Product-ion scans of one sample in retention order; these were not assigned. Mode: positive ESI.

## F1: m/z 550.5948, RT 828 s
BEGIN PEAKS
- 507.3176 | 100
- 294.2675 | 74
- 296.3016 | 35
- 298.2357 | 32
- 513.3167 | 29
- 300.2363 | 27
- 327.1192 | 25
- 177.0563 | 23
- 357.2383 | 21
- 283.0941 | 20
- 531.2603 | 19
- 463.1764 | 17
- 532.3607 | 16
- 313.2765 | 14
- 506.2384 | 14
- 425.1107 | 10
- 505.0278 | 10
- 419.4378 | 9
- 465.3040 | 9
- 534.4476 | 9
- 297.2491 | 8
- 515.2163 | 8
- 452.2948 | 7
- 506.7768 | 7
- 456.9664 | 7
- 533.3269 | 7
- 321.1604 | 7
- 379.9633 | 7
END PEAKS

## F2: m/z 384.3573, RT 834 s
BEGIN PEAKS
- 366.1510 | 100
- 216.0414 | 46
- 367.1332 | 20
- 258.0574 | 16
- 244.0150 | 13
- 230.0735 | 9
- 296.0573 | 7
- 217.0209 | 6
- 300.0715 | 6
- 272.1155 | 5
- 282.0468 | 5
- 245.0720 | 4
- 270.0515 | 3
- 259.1133 | 3
END PEAKS

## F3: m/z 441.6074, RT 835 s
BEGIN PEAKS
- 189.1341 | 100
- 423.1949 | 100
- 233.1282 | 82
- 236.1402 | 59
- 175.1649 | 59
- 235.2404 | 59
- 424.2785 | 57
- 243.2600 | 53
- 145.0686 | 52
- 216.0485 | 48
- 215.1502 | 47
- 288.1614 | 46
- 135.0963 | 45
- 187.0883 | 41
- 191.1069 | 39
- 159.0720 | 38
- 235.0158 | 37
- 188.1010 | 36
- 163.1272 | 36
- 275.2718 | 36
- 422.2255 | 35
- 425.2083 | 31
- 351.1783 | 31
- 404.2411 | 31
- 430.8968 | 30
- 287.1494 | 29
- 405.3147 | 27
- 380.2405 | 27
END PEAKS

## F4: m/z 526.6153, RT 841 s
BEGIN PEAKS
- 270.2410 | 100
- 300.2772 | 22
- 271.2563 | 14
- 508.5142 | 8
- 282.2249 | 7
- 509.4941 | 6
- 301.2958 | 3
END PEAKS

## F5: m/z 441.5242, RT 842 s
BEGIN PEAKS
- 186.1318 | 100
- 423.3240 | 70
- 381.1529 | 55
- 424.3391 | 49
- 345.1443 | 32
- 300.2297 | 27
- 189.0301 | 26
- 422.3380 | 22
- 406.2355 | 21
- 283.1477 | 20
- 425.3155 | 19
- 225.0987 | 19
- 199.1534 | 18
- 382.3480 | 17
- 346.2041 | 17
- 343.1333 | 15
- 423.9483 | 15
- 171.0787 | 14
- 422.0239 | 14
- 282.1522 | 14
- 329.1368 | 14
- 161.0669 | 14
- 287.1199 | 13
- 257.1182 | 12
- 251.0269 | 12
- 408.1519 | 12
- 422.8242 | 12
- 207.1254 | 11
END PEAKS

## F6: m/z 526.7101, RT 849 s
BEGIN PEAKS
- 270.2627 | 100
- 300.2786 | 23
- 508.5147 | 15
- 271.2388 | 14
- 509.4171 | 10
- 502.9202 | 9
- 283.2490 | 9
- 282.2577 | 8
- 507.2797 | 8
- 503.3994 | 8
- 327.0999 | 8
- 502.3389 | 7
- 508.2687 | 6
- 393.2702 | 6
- 480.1046 | 5
- 505.0038 | 5
- 506.8893 | 5
- 503.1144 | 5
- 328.2267 | 4
- 461.1399 | 4
- 502.0505 | 4
- 503.7502 | 3
- 481.3480 | 3
- 509.1639 | 3
- 466.9863 | 3
- 505.8601 | 3
- 504.5934 | 3
- 480.3947 | 3
END PEAKS

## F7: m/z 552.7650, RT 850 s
BEGIN PEAKS
- 296.2468 | 100
- 477.3200 | 23
- 297.2407 | 22
- 300.2693 | 18
- 478.2895 | 10
- 534.4438 | 9
- 298.2722 | 7
- 282.2397 | 6
- 301.2711 | 5
- 283.2013 | 3
- 535.2073 | 3
- 535.4707 | 3
- 515.2111 | 3
- 516.3890 | 3
- 479.4225 | 2
- 513.2460 | 2
END PEAKS

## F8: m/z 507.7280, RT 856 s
BEGIN PEAKS
- 195.0031 | 100
- 251.0773 | 84
- 284.2941 | 18
- 313.2818 | 17
- 461.2855 | 10
- 252.0564 | 10
- 489.2274 | 10
- 256.2571 | 8
- 335.1810 | 6
- 196.0585 | 6
- 298.3137 | 6
- 314.0612 | 5
- 311.2119 | 5
- 381.2699 | 5
- 462.0682 | 4
- 368.2718 | 4
- 475.4552 | 4
- 477.3342 | 4
- 488.2456 | 4
- 407.8972 | 4
- 250.7417 | 4
- 390.0793 | 4
- 299.3065 | 3
- 291.3384 | 3
- 473.2065 | 3
- 407.3661 | 3
- 334.3344 | 3
- 312.1946 | 3
END PEAKS

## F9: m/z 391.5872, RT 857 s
BEGIN PEAKS
- 148.9989 | 100
- 279.0403 | 32
- 166.9727 | 22
- 150.0288 | 11
- 279.9920 | 8
- 113.0409 | 5
- 281.1546 | 4
- 260.2947 | 3
- 168.0365 | 3
- 199.0431 | 3
- 260.0061 | 2
- 248.9683 | 2
END PEAKS

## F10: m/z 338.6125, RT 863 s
BEGIN PEAKS
- 321.2531 | 100
- 303.2814 | 99
- 322.2555 | 24
- 304.3058 | 24
- 163.1029 | 11
- 177.1652 | 9
- 135.1044 | 9
- 247.2023 | 9
- 121.0870 | 9
- 191.1030 | 9
- 149.1236 | 8
- 109.0952 | 8
- 205.1994 | 8
- 125.1265 | 7
- 282.2641 | 7
- 123.1030 | 6
- 240.2073 | 6
- 111.1292 | 6
- 254.2080 | 6
- 219.1937 | 6
- 226.1838 | 5
- 198.1801 | 5
- 107.1173 | 5
- 268.2345 | 5
- 233.2112 | 4
- 181.1356 | 4
- 221.1975 | 4
- 184.1230 | 4
END PEAKS

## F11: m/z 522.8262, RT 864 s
BEGIN PEAKS
- 298.3080 | 100
- 270.3027 | 83
- 299.2678 | 16
- 271.2749 | 15
- 268.2958 | 4
- 465.0297 | 4
- 296.2605 | 2
- 501.0231 | 2
- 503.2069 | 2
END PEAKS

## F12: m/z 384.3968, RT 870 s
BEGIN PEAKS
- 366.1597 | 100
- 216.0228 | 43
- 367.1626 | 27
- 244.0650 | 18
- 258.0770 | 13
- 230.1060 | 11
- 296.1202 | 7
- 272.0885 | 6
- 217.0377 | 6
- 300.1020 | 5
- 245.0183 | 4
- 259.0444 | 4
- 282.0626 | 4
- 297.0381 | 3
- 204.0158 | 3
- 270.1089 | 2
END PEAKS

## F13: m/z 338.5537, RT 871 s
BEGIN PEAKS
- 303.2755 | 100
- 321.2915 | 88
- 149.1259 | 19
- 135.1515 | 16
- 296.3692 | 14
- 121.1287 | 13
- 282.1002 | 12
- 109.1328 | 11
- 219.1759 | 11
- 111.1303 | 9
- 212.1377 | 9
- 184.9513 | 9
- 268.1652 | 8
- 240.1405 | 8
- 198.2225 | 7
- 137.0859 | 7
- 221.0505 | 7
- 302.2742 | 7
- 180.8739 | 7
- 225.1315 | 7
- 322.1437 | 7
- 304.3596 | 6
- 125.1294 | 6
- 322.3124 | 6
- 153.0244 | 6
- 205.1376 | 6
- 319.0696 | 6
- 184.1408 | 6
END PEAKS

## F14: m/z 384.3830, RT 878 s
BEGIN PEAKS
- 366.1408 | 100
- 216.0078 | 43
- 367.1124 | 27
- 244.0655 | 18
- 258.0550 | 13
- 230.0569 | 8
- 272.0632 | 7
- 296.1027 | 6
- 217.0592 | 6
- 300.0132 | 5
- 245.1064 | 3
- 368.1970 | 3
- 259.0955 | 3
- 270.0585 | 2
END PEAKS

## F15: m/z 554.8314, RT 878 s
BEGIN PEAKS
- 298.2807 | 100
- 299.2435 | 27
- 300.2001 | 21
- 536.5292 | 8
- 282.2900 | 7
- 301.2398 | 3
- 328.2718 | 2
- 538.2856 | 2
- 371.0612 | 2
- 518.5016 | 2
END PEAKS

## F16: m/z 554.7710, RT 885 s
BEGIN PEAKS
- 298.2844 | 100
- 299.2591 | 22
- 300.2480 | 20
- 282.2075 | 12
- 536.4824 | 9
- 301.2794 | 5
- 327.1239 | 3
- 535.5889 | 3
- 283.2139 | 3
- 519.4669 | 3
- 371.1281 | 2
- 537.5345 | 2
- 463.2706 | 2
END PEAKS

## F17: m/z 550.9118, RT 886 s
BEGIN PEAKS
- 298.3064 | 100
- 299.3028 | 29
- 357.0813 | 11
- 491.2924 | 11
- 534.3700 | 9
- 506.2601 | 9
- 228.1490 | 8
- 296.2767 | 7
- 462.3343 | 7
- 300.1763 | 5
- 533.2886 | 5
- 469.2525 | 5
- 424.2097 | 5
- 429.2580 | 5
- 196.0219 | 4
- 411.4947 | 4
- 437.3344 | 4
- 378.2412 | 4
- 396.2404 | 4
- 521.1779 | 4
- 535.2715 | 4
- 173.0531 | 4
- 411.1781 | 4
- 499.5219 | 4
- 331.0226 | 3
- 463.3102 | 3
- 461.1978 | 3
- 439.3432 | 3
END PEAKS

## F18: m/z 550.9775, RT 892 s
BEGIN PEAKS
- 535.3314 | 100
- 298.3480 | 43
- 299.3195 | 10
- 505.2499 | 8
- 534.4043 | 8
- 341.1485 | 7
- 283.1140 | 7
- 531.3644 | 5
- 489.3008 | 5
- 532.2158 | 4
- 476.3107 | 4
- 296.3066 | 4
- 532.4322 | 3
- 379.9481 | 3
- 533.1626 | 3
- 463.5331 | 3
- 507.4048 | 2
- 516.5205 | 2
- 491.2333 | 2
- 177.1185 | 2
- 264.9451 | 2
END PEAKS

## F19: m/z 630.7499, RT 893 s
BEGIN PEAKS
- 368.1690 | 100
- 200.0360 | 74
- 350.1563 | 27
- 369.1482 | 24
- 280.0756 | 12
- 214.0532 | 10
- 351.1664 | 9
- 200.9869 | 6
- 338.1567 | 6
- 370.1346 | 4
- 242.0957 | 4
- 188.0099 | 3
- 339.1733 | 2
- 283.2303 | 2
- 294.1679 | 2
- 268.0657 | 2
- 254.0881 | 2
END PEAKS

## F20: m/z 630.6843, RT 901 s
BEGIN PEAKS
- 370.1737 | 100
- 200.0283 | 67
- 352.2145 | 34
- 340.1626 | 17
- 368.1882 | 13
- 595.3741 | 7
- 214.0140 | 5
- 350.1948 | 4
- 613.3588 | 4
- 348.1412 | 4
- 349.1224 | 3
- 612.3387 | 2
- 611.4330 | 2
- 293.1212 | 2
- 369.1333 | 2
- 228.0984 | 2
- 596.3807 | 2
- 283.2218 | 2
END PEAKS

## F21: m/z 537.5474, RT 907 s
BEGIN PEAKS
- 255.1170 | 100
- 256.1245 | 17
- 197.1027 | 14
- 497.1752 | 14
- 491.2162 | 13
- 494.2336 | 12
- 394.2134 | 11
- 519.3608 | 11
- 521.4088 | 11
- 315.2093 | 9
- 493.3181 | 9
- 365.2020 | 7
- 331.0512 | 7
- 518.2061 | 7
- 288.0856 | 7
- 490.9668 | 7
- 525.4664 | 6
- 250.8484 | 6
- 472.5535 | 6
- 479.2797 | 6
- 488.3348 | 6
- 463.4905 | 6
- 284.1133 | 6
- 212.9667 | 6
- 477.3577 | 5
- 198.2301 | 5
- 441.3029 | 5
- 495.2863 | 5
END PEAKS

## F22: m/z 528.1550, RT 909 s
BEGIN PEAKS
- 327.1387 | 100
- 491.3445 | 91
- 255.1156 | 47
- 509.3794 | 46
- 256.1824 | 28
- 283.1654 | 27
- 487.3600 | 25
- 511.3114 | 24
- 510.4854 | 20
- 492.2866 | 19
- 271.2399 | 15
- 481.2505 | 15
- 508.6143 | 14
- 433.2842 | 14
- 512.3370 | 14
- 262.0437 | 14
- 450.3230 | 13
- 469.2938 | 13
- 509.1010 | 13
- 273.0175 | 12
- 388.1118 | 12
- 381.4488 | 12
- 270.2384 | 12
- 508.3607 | 11
- 493.2482 | 11
- 301.1147 | 11
- 455.3970 | 11
- 522.4327 | 10
END PEAKS

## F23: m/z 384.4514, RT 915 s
BEGIN PEAKS
- 366.1313 | 100
- 216.0369 | 42
- 367.1508 | 18
- 244.0732 | 14
- 258.0917 | 9
- 230.0569 | 8
- 300.0666 | 6
- 296.1004 | 6
- 217.0499 | 6
- 282.1003 | 5
- 245.0589 | 3
- 272.0379 | 3
- 270.1365 | 2
- 368.1410 | 2
- 256.0716 | 2
- 231.0346 | 2
END PEAKS

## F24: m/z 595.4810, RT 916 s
BEGIN PEAKS
- 313.1444 | 100
- 255.0773 | 30
- 271.0862 | 18
- 314.1421 | 15
- 213.0590 | 5
- 272.0525 | 4
- 317.1638 | 2
- 315.1486 | 2
- 256.1549 | 2
- 312.1276 | 2
- 501.2722 | 2
- 551.3091 | 2
END PEAKS

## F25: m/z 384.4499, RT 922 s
BEGIN PEAKS
- 366.1501 | 100
- 216.0003 | 43
- 367.1556 | 22
- 244.0426 | 19
- 258.0411 | 12
- 300.0701 | 6
- 230.0563 | 6
- 217.0069 | 5
- 270.0718 | 5
- 296.1321 | 5
- 245.0735 | 3
- 272.0886 | 3
- 297.0639 | 3
- 282.0993 | 3
- 301.1063 | 2
END PEAKS

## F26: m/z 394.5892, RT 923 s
BEGIN PEAKS
- 134.0934 | 100
- 323.1927 | 40
- 322.2166 | 30
- 135.0605 | 10
- 282.2189 | 8
- 324.2905 | 6
- 252.1396 | 4
- 308.1727 | 3
- 133.1274 | 3
- 117.0888 | 2
END PEAKS

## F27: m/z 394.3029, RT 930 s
BEGIN PEAKS
- 268.1263 | 100
- 134.0966 | 51
- 269.1466 | 33
- 322.2191 | 24
- 323.2004 | 22
- 267.0998 | 18
- 335.2505 | 13
- 309.1790 | 7
- 251.1591 | 7
- 252.1355 | 6
- 135.0768 | 6
- 199.1425 | 6
- 324.2083 | 6
- 375.2540 | 6
- 227.1570 | 5
- 211.1076 | 5
- 282.2376 | 4
- 173.1140 | 4
- 197.0532 | 4
- 270.1460 | 4
- 133.1132 | 3
- 266.1785 | 3
- 283.2000 | 3
- 336.1742 | 3
- 265.1960 | 3
- 378.2840 | 3
- 268.8691 | 3
- 213.1307 | 3
END PEAKS

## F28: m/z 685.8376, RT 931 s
BEGIN PEAKS
- 515.2921 | 100
- 405.1543 | 31
- 507.3031 | 10
- 516.2617 | 10
- 541.2720 | 8
- 615.4104 | 7
- 634.7804 | 7
- 649.1558 | 6
- 640.1465 | 6
- 586.2407 | 6
- 239.0530 | 6
- 346.2749 | 5
- 629.0843 | 5
- 373.3341 | 5
- 683.3345 | 5
- 665.5854 | 5
- 651.4590 | 4
- 520.2103 | 4
- 616.3972 | 3
- 581.3036 | 3
- 611.7408 | 3
- 446.2095 | 3
- 468.4955 | 3
- 585.4276 | 3
- 574.1779 | 3
- 586.5911 | 3
- 430.1154 | 3
- 652.4369 | 3
END PEAKS

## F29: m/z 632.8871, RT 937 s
BEGIN PEAKS
- 368.1741 | 100
- 200.0219 | 69
- 369.1611 | 25
- 350.1167 | 24
- 214.0325 | 11
- 201.0105 | 11
- 280.1117 | 9
- 338.1517 | 8
- 242.0560 | 5
- 339.2347 | 4
- 351.2305 | 4
- 370.2435 | 2
- 281.0700 | 2
END PEAKS

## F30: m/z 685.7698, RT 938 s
BEGIN PEAKS
- 515.2533 | 100
- 640.3000 | 87
- 616.3377 | 81
- 634.8371 | 78
- 309.2407 | 71
- 562.2581 | 71
- 375.4597 | 61
- 668.6159 | 61
- 442.1154 | 59
- 531.2716 | 57
- 634.1471 | 51
- 430.0216 | 45
- 629.2090 | 45
- 647.3318 | 41
- 533.2975 | 40
- 615.4213 | 39
- 603.4597 | 39
- 611.1467 | 39
- 508.9030 | 38
- 615.1469 | 36
- 580.3030 | 34
- 635.3361 | 34
- 617.4198 | 32
- 651.2479 | 31
- 513.7723 | 30
- 573.3969 | 28
- 371.3342 | 24
- 641.2721 | 23
END PEAKS

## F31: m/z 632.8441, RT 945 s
BEGIN PEAKS
- 200.0155 | 100
- 368.1631 | 99
- 350.2053 | 36
- 370.1884 | 26
- 369.1733 | 23
- 280.1047 | 17
- 352.1936 | 14
- 613.3798 | 11
- 351.1234 | 10
- 214.0446 | 9
- 614.4067 | 8
- 337.1328 | 8
- 281.0559 | 5
- 615.4730 | 5
- 338.0493 | 5
- 349.1234 | 5
- 340.1533 | 4
- 201.0149 | 4
- 339.1885 | 4
- 254.0419 | 4
- 268.0720 | 4
- 323.2379 | 4
- 257.0147 | 4
- 348.1506 | 3
- 188.0849 | 3
- 228.0942 | 3
- 337.3104 | 3
- 547.3871 | 3
END PEAKS

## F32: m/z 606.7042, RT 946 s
BEGIN PEAKS
- 370.2025 | 100
- 200.0215 | 75
- 352.2201 | 36
- 340.1731 | 15
- 368.2077 | 11
- 348.1667 | 6
- 214.0335 | 6
- 349.1323 | 4
- 228.0468 | 3
- 350.2428 | 3
- 544.3196 | 3
- 369.1602 | 3
- 293.2183 | 2
- 588.3097 | 2
- 495.2232 | 2
- 561.3899 | 2
END PEAKS

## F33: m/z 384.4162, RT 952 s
BEGIN PEAKS
- 366.1516 | 100
- 216.0461 | 44
- 367.1586 | 22
- 244.0547 | 14
- 258.0879 | 9
- 230.0338 | 7
- 217.0219 | 5
- 300.0656 | 5
- 296.1123 | 5
- 272.1779 | 4
- 245.0628 | 3
- 282.1035 | 3
- 368.1588 | 3
- 270.0268 | 3
END PEAKS

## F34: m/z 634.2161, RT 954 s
BEGIN PEAKS
- 370.1951 | 100
- 200.0110 | 72
- 352.1710 | 44
- 371.1981 | 28
- 340.1874 | 19
- 368.1881 | 17
- 341.2213 | 11
- 323.2826 | 11
- 337.2581 | 11
- 353.1448 | 10
- 201.0501 | 10
- 614.5279 | 9
- 350.1965 | 7
- 351.2863 | 5
- 372.2593 | 5
- 280.0815 | 4
- 214.0086 | 4
- 321.2242 | 4
- 575.2826 | 3
- 616.4818 | 3
- 242.0811 | 3
- 587.0878 | 3
- 600.3270 | 3
- 338.2918 | 3
- 313.1885 | 2
- 518.3502 | 2
- 568.7119 | 2
- 228.1354 | 2
END PEAKS

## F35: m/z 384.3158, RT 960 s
BEGIN PEAKS
- 366.1441 | 100
- 216.0170 | 40
- 367.1474 | 22
- 244.0515 | 16
- 258.0633 | 11
- 230.0293 | 8
- 300.0636 | 6
- 296.0662 | 6
- 217.0281 | 5
- 272.0919 | 5
- 282.0336 | 4
- 270.1738 | 2
- 245.0416 | 2
END PEAKS

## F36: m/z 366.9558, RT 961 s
BEGIN PEAKS
- 215.9932 | 100
- 296.0480 | 92
- 230.0433 | 66
- 350.1458 | 42
- 244.0370 | 33
- 297.0697 | 25
- 200.0323 | 23
- 282.0432 | 21
- 284.1205 | 13
- 231.0781 | 11
- 258.0154 | 11
- 228.0543 | 10
- 217.0225 | 9
- 267.1134 | 8
- 279.0744 | 7
- 270.0407 | 6
- 203.9927 | 6
- 310.1127 | 6
- 272.0962 | 5
- 268.0676 | 4
- 349.1462 | 4
- 283.0966 | 4
- 280.1602 | 4
- 245.0233 | 4
- 266.0621 | 4
- 278.0095 | 3
- 212.0815 | 3
- 241.9950 | 3
END PEAKS

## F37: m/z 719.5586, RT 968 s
BEGIN PEAKS
- 368.1706 | 100
- 350.2020 | 22
- 369.1808 | 16
- 228.0495 | 8
- 200.0552 | 5
- 351.1180 | 4
- 280.1100 | 3
END PEAKS

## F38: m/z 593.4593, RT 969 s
BEGIN PEAKS
- 447.1707 | 100
- 448.0530 | 47
- 591.4559 | 44
- 574.3813 | 36
- 519.4331 | 30
- 529.9282 | 20
- 547.3691 | 18
- 562.2932 | 17
- 576.7131 | 17
- 546.1040 | 16
- 434.7032 | 16
- 576.2909 | 16
- 475.3420 | 16
- 576.0712 | 15
- 337.1848 | 15
- 577.2526 | 13
- 435.2613 | 12
- 321.1155 | 12
- 509.2593 | 11
- 411.0843 | 11
- 335.2961 | 11
- 206.9904 | 11
- 350.0493 | 11
- 422.9906 | 10
- 375.2718 | 10
- 573.9561 | 9
- 508.0546 | 9
- 232.8033 | 9
END PEAKS

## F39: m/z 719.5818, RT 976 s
BEGIN PEAKS
- 368.1457 | 100
- 350.1807 | 26
- 369.1312 | 23
- 228.0018 | 9
- 280.1355 | 5
- 552.0755 | 4
- 351.0204 | 3
- 647.3910 | 2
- 340.9918 | 2
- 679.8661 | 2
END PEAKS

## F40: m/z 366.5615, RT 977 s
BEGIN PEAKS
- 296.0496 | 100
- 216.0193 | 83
- 230.0302 | 63
- 244.0480 | 21
- 282.0165 | 19
- 297.0946 | 19
- 284.0750 | 12
- 217.0403 | 10
- 258.0797 | 7
- 231.0174 | 7
- 200.0030 | 5
- 199.0240 | 5
- 272.1024 | 5
- 348.1648 | 5
- 279.1496 | 5
- 204.0452 | 5
- 270.0451 | 5
- 310.0443 | 4
- 280.1443 | 4
- 285.1567 | 3
- 242.0450 | 3
- 267.1291 | 3
- 265.0481 | 3
- 286.0889 | 3
- 254.0231 | 3
- 319.2637 | 2
- 214.0716 | 2
- 268.0112 | 2
END PEAKS

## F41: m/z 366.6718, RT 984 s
BEGIN PEAKS
- 296.0778 | 100
- 216.0195 | 99
- 230.0515 | 78
- 244.0193 | 28
- 297.1113 | 25
- 217.0156 | 19
- 350.2275 | 16
- 282.0801 | 15
- 284.0430 | 15
- 200.0488 | 11
- 258.0683 | 10
- 270.0686 | 9
- 271.9987 | 8
- 231.0536 | 8
- 204.0442 | 7
- 267.1196 | 7
- 310.0703 | 6
- 286.0253 | 6
- 283.0814 | 5
- 279.0834 | 5
- 348.2096 | 4
- 284.9661 | 4
- 280.1331 | 4
- 268.0534 | 3
- 244.9945 | 3
- 297.9991 | 3
- 228.0490 | 2
- 259.0482 | 2
END PEAKS

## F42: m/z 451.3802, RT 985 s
BEGIN PEAKS
- 200.0442 | 100
- 239.0693 | 31
- 407.1363 | 16
- 435.3457 | 7
- 405.2646 | 7
- 172.1294 | 7
- 434.2695 | 7
- 325.1161 | 6
- 171.9337 | 6
- 392.2468 | 5
- 401.3870 | 5
- 417.3536 | 5
- 201.0887 | 5
- 270.2281 | 5
- 252.9328 | 5
- 242.1469 | 4
- 149.9864 | 4
- 209.1554 | 4
- 161.9908 | 4
- 365.1468 | 4
- 249.0523 | 4
- 432.3803 | 4
- 326.2878 | 4
- 201.9021 | 4
- 427.8183 | 3
- 324.1471 | 3
- 205.1449 | 3
- 400.2293 | 3
END PEAKS

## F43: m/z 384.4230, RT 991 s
BEGIN PEAKS
- 366.1556 | 100
- 216.0451 | 31
- 244.0410 | 20
- 367.1224 | 18
- 258.0726 | 11
- 296.0701 | 7
- 230.0442 | 7
- 217.0298 | 6
- 300.0736 | 4
- 245.0214 | 3
- 270.0484 | 3
- 282.1289 | 2
- 272.0973 | 2
END PEAKS

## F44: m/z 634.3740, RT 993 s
BEGIN PEAKS
- 199.9749 | 100
- 368.1443 | 96
- 615.4207 | 33
- 350.1436 | 31
- 369.1564 | 24
- 201.0094 | 19
- 351.2138 | 15
- 280.1290 | 14
- 353.3125 | 13
- 617.3636 | 12
- 228.0001 | 10
- 295.2230 | 9
- 214.0060 | 8
- 352.2117 | 7
- 242.0881 | 7
- 293.1032 | 7
- 294.1156 | 6
- 339.1411 | 6
- 588.8350 | 6
- 575.5844 | 5
- 255.0119 | 4
- 225.9907 | 4
- 439.3145 | 4
- 323.3351 | 4
- 616.3579 | 4
- 202.0225 | 4
- 461.2095 | 4
- 338.2167 | 4
END PEAKS

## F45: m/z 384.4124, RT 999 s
BEGIN PEAKS
- 366.1430 | 100
- 216.0063 | 47
- 367.1344 | 25
- 244.0685 | 17
- 258.1156 | 13
- 230.0587 | 8
- 217.0309 | 7
- 296.0488 | 6
- 282.0796 | 6
- 272.0671 | 5
- 300.1251 | 4
- 270.0833 | 3
- 297.0920 | 3
- 259.1225 | 3
- 368.1248 | 3
- 301.0174 | 2
- 256.0380 | 2
- 245.1123 | 2
END PEAKS

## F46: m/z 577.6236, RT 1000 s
BEGIN PEAKS
- 535.2724 | 100
- 560.3209 | 97
- 531.3074 | 91
- 558.3613 | 76
- 394.1286 | 71
- 531.9940 | 69
- 519.1157 | 64
- 485.2839 | 63
- 532.9597 | 62
- 295.3179 | 61
- 542.2594 | 61
- 530.0139 | 60
- 561.3397 | 53
- 561.0390 | 49
- 536.3700 | 47
- 277.1315 | 47
- 325.3568 | 47
- 239.2175 | 45
- 530.8603 | 45
- 535.4263 | 44
- 302.0848 | 44
- 559.3732 | 44
- 546.5262 | 41
- 355.1083 | 37
- 337.3049 | 35
- 405.0823 | 35
- 276.9666 | 35
- 530.5239 | 35
END PEAKS

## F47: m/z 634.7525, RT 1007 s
BEGIN PEAKS
- 368.1786 | 100
- 200.0369 | 62
- 350.1633 | 30
- 369.1546 | 22
- 280.0605 | 11
- 201.0079 | 9
- 351.2113 | 7
- 242.0482 | 5
- 338.0964 | 5
- 213.9977 | 4
- 593.2980 | 4
- 370.2286 | 4
- 268.0668 | 4
- 353.1642 | 3
- 339.0833 | 3
- 254.0615 | 3
- 228.0738 | 3
- 311.1470 | 3
- 594.3743 | 3
END PEAKS

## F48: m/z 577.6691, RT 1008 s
BEGIN PEAKS
- 558.3589 | 100
- 540.3892 | 94
- 559.3008 | 47
- 541.4031 | 38
- 320.3105 | 25
- 560.3725 | 15
- 529.9751 | 15
- 338.2882 | 11
- 199.9763 | 10
- 352.2358 | 10
- 535.4001 | 8
- 530.9620 | 8
- 520.1969 | 8
- 559.5557 | 7
- 517.3015 | 7
- 558.8151 | 7
- 405.1052 | 7
- 321.2462 | 7
- 469.1134 | 7
- 447.2278 | 7
- 542.4349 | 6
- 406.2094 | 6
- 476.4629 | 6
- 263.1639 | 6
- 301.2092 | 6
- 428.2142 | 6
- 497.2860 | 6
- 239.1395 | 6
END PEAKS

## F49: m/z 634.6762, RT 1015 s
BEGIN PEAKS
- 200.0317 | 100
- 368.1741 | 77
- 350.1833 | 48
- 351.1830 | 37
- 369.1378 | 34
- 353.1802 | 23
- 593.3651 | 21
- 280.0458 | 21
- 281.0811 | 14
- 311.1702 | 12
- 617.4156 | 12
- 201.0257 | 11
- 214.0452 | 10
- 349.1362 | 10
- 295.1459 | 9
- 377.2717 | 9
- 352.0905 | 9
- 348.1099 | 9
- 615.3892 | 8
- 370.2802 | 8
- 521.2144 | 8
- 594.5967 | 7
- 294.1711 | 7
- 366.3131 | 7
- 241.9634 | 7
- 352.2700 | 6
- 588.2703 | 6
- 339.1574 | 6
END PEAKS

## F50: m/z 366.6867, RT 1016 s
BEGIN PEAKS
- 296.0867 | 100
- 216.0038 | 91
- 230.0226 | 62
- 244.0414 | 28
- 282.0663 | 19
- 284.0592 | 15
- 297.0508 | 13
- 217.0146 | 12
- 258.0572 | 10
- 350.0710 | 9
- 200.0343 | 7
- 270.0016 | 6
- 272.0414 | 5
- 310.1380 | 5
- 204.0296 | 4
- 242.0103 | 4
- 280.0830 | 4
- 348.1375 | 4
- 231.0384 | 4
- 286.0833 | 4
- 266.9670 | 4
- 349.1468 | 4
- 279.0545 | 3
- 228.1075 | 3
- 245.0027 | 3
- 259.0881 | 3
- 277.9949 | 3
- 265.0932 | 2
END PEAKS

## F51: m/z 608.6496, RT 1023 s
BEGIN PEAKS
- 354.9467 | 100
- 580.1477 | 74
- 598.2728 | 48
- 590.1583 | 48
- 463.4103 | 48
- 265.1224 | 46
- 563.9325 | 43
- 576.5510 | 40
- 590.4850 | 36
- 490.2093 | 34
- 569.1470 | 30
- 368.0242 | 29
- 573.3759 | 29
- 478.3653 | 28
- 380.2094 | 26
- 589.3363 | 26
- 601.5531 | 25
- 350.0841 | 22
- 592.3920 | 22
- 547.2351 | 22
- 495.3560 | 21
- 374.9593 | 20
- 525.8978 | 20
- 524.9907 | 20
- 335.1794 | 20
- 348.0844 | 19
- 260.7402 | 18
- 571.6475 | 18
END PEAKS

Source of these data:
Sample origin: Fungi
Instrument: amaZon X
Preparation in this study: Crude extracts of fungal strains in pure culture analysed by UPLC-ESI-MS/MS on an amaZon X ion trap.
Study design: Crude extracts of many fungal strains isolated from plant root endosphere were profiled by UPLC-ESI-MS/MS for chemotaxonomy. Each run is a different strain in pure culture.
Material: crude extract of pure fungal culture
Method: UPLC-ESI-MS/MS, amaZon X
Setting: root endosphere isolate
Study: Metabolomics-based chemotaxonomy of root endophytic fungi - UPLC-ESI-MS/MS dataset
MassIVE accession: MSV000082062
